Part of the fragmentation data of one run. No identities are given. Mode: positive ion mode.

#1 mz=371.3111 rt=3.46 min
Product m/z,I(rel)
129.0514,11
147.0693,13
241.0709,17
259.1232,62
353.1806,2
355.0648,100
356.0554,2

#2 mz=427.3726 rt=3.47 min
Product m/z,I(rel)
101.0584,39
111.0425,100
128.9517,2
129.0528,80
136.0598,95
147.0626,6
164.9283,2
185.1157,2
269.2071,13
282.7207,2
348.0643,20

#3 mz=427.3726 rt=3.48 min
Product m/z,I(rel)
111.0797,4
128.9453,16
136.0371,6
141.1111,2
269.1289,100
287.1680,28
315.3175,2
409.0563,5
410.2156,4

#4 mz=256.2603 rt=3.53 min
Product m/z,I(rel)
88.0902,6
111.0666,12
137.1133,4
138.1562,3
143.1630,3
144.1609,3
153.0898,12
163.1315,8
170.0487,4
175.0512,4
183.1432,7
185.0411,13
186.1609,6
200.2042,7
210.2657,8
212.0410,7
215.0576,11
220.1412,53
221.2538,12
228.1850,5
238.1500,100
239.0948,81

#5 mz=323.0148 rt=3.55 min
Product m/z,I(rel)
99.1048,8
141.1670,5
142.9604,25
155.0760,7
162.0154,10
163.0040,6
179.1335,6
185.1655,9
195.2084,4
203.0757,19
208.9567,25
210.8637,100
212.9863,41
219.1024,5
221.1922,8
245.0848,5
277.1817,4
279.2239,8
287.3130,17
295.2843,8
305.1941,87
306.0667,9

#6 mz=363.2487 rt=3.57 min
Product m/z,I(rel)
99.1363,23
149.0569,15
187.9779,3
210.0074,6
222.8480,2
243.2222,2
247.0523,100
265.1599,20
303.1202,2
331.2660,3
345.1240,14
346.0095,7

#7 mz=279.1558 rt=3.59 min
Product m/z,I(rel)
137.1448,3
148.9050,19
166.9089,9
205.0088,100
218.9935,2
233.0164,4
243.2770,8
247.0884,3
251.1833,3
261.1522,27

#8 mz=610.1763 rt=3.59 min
Product m/z,I(rel)
149.0427,41
167.0530,8
198.7766,2
206.0078,2
221.0811,53
225.0401,6
239.0917,23
266.9955,17
281.0474,31
285.0058,90
299.0574,42
344.9717,14
355.0650,100
359.0206,3
370.3437,2
400.9789,30
403.8835,3
415.0300,5
418.9894,19
559.9415,3
572.6482,3
595.7802,2

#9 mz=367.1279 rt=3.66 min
Product m/z,I(rel)
114.0173,2
159.9855,100
208.0268,20
232.0125,6
308.9541,4
335.0308,20

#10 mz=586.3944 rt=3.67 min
Product m/z,I(rel)
431.3444,13
451.2780,3
455.2053,2
469.3103,4
486.1708,2
487.2956,100
537.0403,3
541.8906,3
551.0773,2
567.7095,6
568.4616,5
569.3221,2
577.4686,7

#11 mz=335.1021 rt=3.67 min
Product m/z,I(rel)
91.0531,3
114.0359,3
116.0694,2
128.0509,2
159.0895,1
160.0404,29
174.0553,1
176.0680,20
189.0663,5
203.0775,1
204.0303,1
217.0610,18
220.0395,4
222.0413,1
289.0966,3
317.0910,2
335.1008,100

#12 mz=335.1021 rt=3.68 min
Product m/z,I(rel)
160.0129,100
176.0322,40
217.0149,15
317.1560,8

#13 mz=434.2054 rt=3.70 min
Product m/z,I(rel)
100.0662,100
160.0985,21
208.9863,2
268.9820,6
275.1454,3
279.0663,3
319.0776,3
320.9583,19
321.9159,22
322.9863,25
323.9520,20
324.9922,4
335.0850,18
376.1911,2
402.2263,4
416.1965,5
417.2573,34

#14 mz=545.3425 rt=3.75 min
Product m/z,I(rel)
285.0417,12
338.0357,22
341.0601,100
342.0408,16
358.0743,10
379.2050,17
380.1214,61
413.1848,12
413.9731,10
428.1542,14
432.1267,10
446.3447,21
460.1497,12
479.7388,14
485.2773,20
487.2556,30
501.3906,13
510.3630,20
523.8578,14
527.2074,99
528.3615,82
537.0701,13

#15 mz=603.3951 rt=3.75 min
Product m/z,I(rel)
92.0802,4
100.1108,100
101.1141,22
109.1364,4
109.1390,4
115.0911,4
160.0421,5
177.0234,4
191.0381,5
205.9982,4
210.0465,20
249.0553,12
359.7524,5

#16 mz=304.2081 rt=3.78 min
Product m/z,I(rel)
85.1058,15
102.9946,2
125.1674,4
143.1109,6
144.1619,4
145.0537,25
161.1412,3
170.1047,2
198.2506,2
207.0320,3
215.1899,12
219.0246,3
227.1715,24
228.1820,2
244.0538,2
245.1461,100
268.1189,4
269.2489,4
272.0562,68
273.1174,2
286.1775,11
304.2043,17

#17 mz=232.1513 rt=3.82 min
Product m/z,I(rel)
84.9853,18
127.9340,2
144.1434,3
154.0488,4
160.0713,4
161.0404,5
172.1874,6
173.0524,100
174.0685,26
188.0784,7
200.1914,17
214.1103,40
215.0437,49
216.0907,7

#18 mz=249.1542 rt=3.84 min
Product m/z,I(rel)
99.1046,6
104.9837,4
107.8838,3
129.0377,3
133.0047,4
136.0558,100
151.1710,2
161.0689,9
173.2156,3
176.1587,12
177.1666,4
191.1302,5
203.0727,8
205.2000,9
206.0225,12
207.0031,2
213.0293,2
216.8603,6
221.1768,9
222.0578,4
231.1543,61
232.1034,19

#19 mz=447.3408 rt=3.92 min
Product m/z,I(rel)
141.0621,70
226.0476,7
246.0887,8
284.1779,7
289.0099,100
307.1893,43
316.0870,7
349.1753,20
362.1919,20
384.0702,18
385.0524,13
387.2080,15
389.1412,13
396.4815,11
402.8174,23
406.0057,11
411.1920,13
429.1163,47
430.0809,53
431.0452,82
438.7689,29
439.4491,21

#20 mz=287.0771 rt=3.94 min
Product m/z,I(rel)
155.0349,4
174.9315,3
177.0450,100
183.0754,4
184.2353,2
185.1704,4
186.9184,5
189.1971,2
193.9982,2
195.1699,3
196.1370,5
223.8012,4
227.0439,10
228.1285,6
243.1926,6
243.9952,3
255.0639,21
257.0700,9
269.1094,42
270.1646,17

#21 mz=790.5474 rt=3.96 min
Product m/z,I(rel)
156.0442,4
461.1771,6
514.5700,12
589.2871,4
605.6754,100
606.5480,4
618.3298,4
625.4328,5
644.0541,5
673.1797,7
676.4111,4
685.3457,5
691.4427,11
708.0929,6
712.3008,6
719.2793,3
721.1971,8
727.4258,4
746.1471,5
758.9508,3
772.1171,8
788.8162,4

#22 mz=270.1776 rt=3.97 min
Product m/z,I(rel)
124.0737,12
125.0773,15
142.0839,3
153.0888,16
159.9942,3
168.0037,4
169.0835,29
171.0738,10
172.0777,13
179.0677,6
181.0301,6
197.0775,27
200.0998,71
201.1036,100
213.9072,7
225.1453,7
229.9194,10
230.9242,11
231.9180,70
239.9141,4
241.9132,21
243.1745,4

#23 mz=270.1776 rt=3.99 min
Product m/z,I(rel)
155.0979,5
159.0737,4
169.1996,7
179.1414,10
185.1541,5
197.1153,19
200.0608,42
201.1340,34
205.2260,4
211.2300,9
212.0031,6
225.1075,100
226.1855,6
227.2162,7
229.2369,5
230.0486,9
235.1857,11
236.0007,4
239.0683,13
243.3032,18
253.2017,61
254.1476,22

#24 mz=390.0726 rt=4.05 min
Product m/z,I(rel)
100.1169,42
224.0012,16
256.9491,9
291.0134,65
297.1637,10
311.1852,8
312.3079,16
327.0153,30
328.1264,14
330.1827,13
333.1223,8
345.1988,9
346.0113,11
349.0478,11
354.2056,21
355.1719,15
358.2702,12
360.1320,9
371.4179,29
372.1510,48
373.2210,100
374.1164,9

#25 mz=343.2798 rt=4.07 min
Product m/z,I(rel)
119.0239,40
183.1352,7
199.0094,8
209.0396,7
231.0176,100
239.0765,9
240.2427,56
243.1061,44
249.0622,9
255.0759,33
269.0115,17
273.0957,20
280.0713,7
282.8499,19
299.1741,15
302.7907,7
307.2119,10
310.8777,7
312.9630,7
315.2828,10
325.1772,67
326.0852,29

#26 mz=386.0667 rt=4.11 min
Product m/z,I(rel)
242.1784,10
255.1698,11
256.1251,10
266.1100,14
273.0757,18
287.1661,12
295.2290,10
297.1900,14
299.2859,13
301.0621,24
323.2119,15
326.1134,13
328.2081,19
343.0823,15
348.1372,14
351.3111,21
354.2119,13
367.6535,45
368.4059,99
369.2845,100
374.2306,19
377.4273,26

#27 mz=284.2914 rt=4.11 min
Product m/z,I(rel)
98.9830,1
124.9984,1
141.0636,1
160.9740,2
166.1212,1
166.9976,2
168.9772,1
170.0900,2
171.0738,1
177.9928,1
178.0132,1
178.9979,1
180.0093,1
194.9923,2
200.0999,9
206.9917,1
210.1456,1
214.1154,6
222.9652,2
225.0023,3
252.1670,11
284.2908,100

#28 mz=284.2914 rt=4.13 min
Product m/z,I(rel)
89.0954,5
144.1871,5
166.0694,3
178.1257,10
181.0414,3
186.1478,8
193.0497,4
200.0409,58
208.0457,17
210.0486,3
214.1651,40
225.1320,3
226.0491,4
227.8980,7
239.1242,31
242.1144,5
242.9407,7
249.2221,19
252.1248,47
253.1275,5
266.1107,100
267.1510,58

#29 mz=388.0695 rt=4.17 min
Product m/z,I(rel)
132.0516,3
138.1843,6
183.1005,8
234.1071,5
275.1561,5
285.0672,3
288.2743,5
300.0712,4
303.0022,4
312.2053,9
316.1553,4
325.1033,4
325.9404,7
327.1567,3
328.1210,6
343.2555,9
344.1714,6
352.2263,7
353.3475,6
370.2338,37
371.2018,100
372.1363,4

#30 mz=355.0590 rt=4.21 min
Product m/z,I(rel)
103.1203,4
175.2033,7
176.1700,4
223.2127,5
260.9934,30
267.1526,9
269.0187,5
271.1295,6
273.0998,9
285.0692,5
290.9970,4
292.1105,5
295.1083,10
311.1196,14
313.0657,7
319.0491,38
320.3338,10
323.2118,12
329.0062,5
336.3654,5
337.1462,100
338.1111,20

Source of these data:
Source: Homo sapiens
Instrument: LTQ Orbitrap Velos
Sample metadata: material: cultured lung cells, lipid extract; extract: MPLEx chloroform/methanol, organic phase (lipids); treatment: pandemic H1N1 influenza virus (Cal04); time: 0 h; method: lipidomics LC-MS/MS, positive mode, C18 column, LTQ Orbitrap Velos; strain: Calu-3
Dataset: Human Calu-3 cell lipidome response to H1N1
